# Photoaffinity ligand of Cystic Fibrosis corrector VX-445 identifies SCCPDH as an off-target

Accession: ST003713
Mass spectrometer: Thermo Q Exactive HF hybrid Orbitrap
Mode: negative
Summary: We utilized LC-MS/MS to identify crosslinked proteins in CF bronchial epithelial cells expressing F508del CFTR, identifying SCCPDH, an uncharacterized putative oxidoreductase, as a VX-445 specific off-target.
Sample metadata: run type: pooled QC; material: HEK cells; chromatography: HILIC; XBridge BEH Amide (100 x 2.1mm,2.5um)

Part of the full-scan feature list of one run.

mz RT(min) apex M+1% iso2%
174.956 19.50 1.6e5 - -
78.959 19.51 7.7e4 - -
78.959 19.56 7.8e4 - -
132.867 19.57 2.1e5 - -
132.867 19.59 2.1e5 - -
107.025 19.59 5.2e4 - -
146.965 19.60 8.7e4 - -
146.965 19.63 8.6e4 - -
132.867 19.64 2.1e5 - -
107.025 19.64 5.4e4 - -
146.965 19.68 8.8e4 - -
190.928 19.73 1.2e5 - -
132.867 19.75 2.1e5 - -
89.024 19.76 7.1e4 - -
146.965 19.77 8.5e4 - -
107.025 19.80 5.4e4 - -
132.867 19.83 2.1e5 - -
89.024 19.83 7.1e4 - -
106.041 19.84 9.0e4 - -
107.025 19.84 5.4e4 - -
190.928 19.84 1.3e5 3 -
162.839 19.84 7.0e4 - -
78.959 19.85 7.4e4 - -
146.938 19.87 8.2e4 - -
146.965 19.89 9.0e4 - -
78.959 19.92 7.1e4 - -
107.025 19.93 5.2e4 - -
78.959 19.94 7.6e4 - -
160.842 19.95 6.2e4 - -
95.025 19.96 3.8e4 - -
146.965 20.03 9.0e4 - -
90.010 20.07 5.2e4 - -
132.867 20.08 2.1e5 - -
174.956 20.09 1.5e5 - -
107.025 20.09 5.6e4 - -
146.965 20.12 9.2e4 - -
107.025 20.23 5.4e4 - -
132.867 20.24 2.0e5 - -
146.965 20.26 8.7e4 - -
78.959 20.26 7.4e4 - -
132.867 20.27 2.1e5 - -
90.010 20.29 5.0e4 - -
190.928 20.32 1.1e5 - -
146.965 20.32 9.1e4 - -
78.959 20.33 7.5e4 - -
96.970 20.38 2.1e5 - -
146.965 20.43 9.4e4 - -
116.025 20.44 2.6e4 - -
89.024 20.44 7.0e4 - -
132.867 20.47 2.1e5 - -
146.965 20.47 9.0e4 - -
164.956 20.48 3.9e4 - -
146.965 20.53 8.9e4 - -
146.965 20.55 8.9e4 - -
146.965 20.57 9.1e4 - -
190.928 20.57 1.0e5 - -
96.970 20.58 2.0e5 - -
132.867 20.60 2.1e5 - -
146.965 20.62 8.6e4 - -
146.965 20.68 9.3e4 - -
89.024 20.68 6.6e4 - -
132.867 20.70 2.1e5 - -
78.959 20.70 7.1e4 - -
190.928 20.70 1.1e5 - -
96.970 20.77 2.0e5 - -
89.024 20.77 6.5e4 - -
146.965 20.78 9.3e4 - -
132.867 20.79 2.0e5 - -
107.025 20.80 5.6e4 - -
90.010 20.80 5.1e4 - -
96.970 20.83 2.0e5 - -
146.965 20.84 8.9e4 - -
132.867 20.87 2.1e5 - -
107.025 20.87 5.1e4 - -
89.024 20.88 6.9e4 - -
106.041 20.89 5.7e4 - -
146.965 20.91 8.8e4 - -
174.956 20.94 1.4e5 - -
78.959 20.95 7.3e4 - -
146.965 20.99 8.5e4 - -
146.965 21.03 9.1e4 - -
174.956 21.07 1.3e5 - -
96.970 21.10 2.0e5 - -
107.025 21.10 5.0e4 - -
107.025 21.14 5.0e4 9 -
106.041 21.15 7.2e4 7 -
146.965 21.18 9.2e4 - -
107.025 21.22 5.1e4 - -
132.867 21.24 2.1e5 - -
132.867 21.37 2.0e5 - -
78.959 21.38 7.0e4 - -
146.965 21.39 9.0e4 - -
190.928 21.48 9.9e4 - -
132.867 21.49 2.0e5 - -
132.867 21.58 2.0e5 - -
190.928 21.59 9.8e4 - -
146.965 21.60 9.3e4 - -
132.867 21.66 2.0e5 - -
146.938 21.68 7.2e4 - -
160.842 21.72 6.3e4 - -
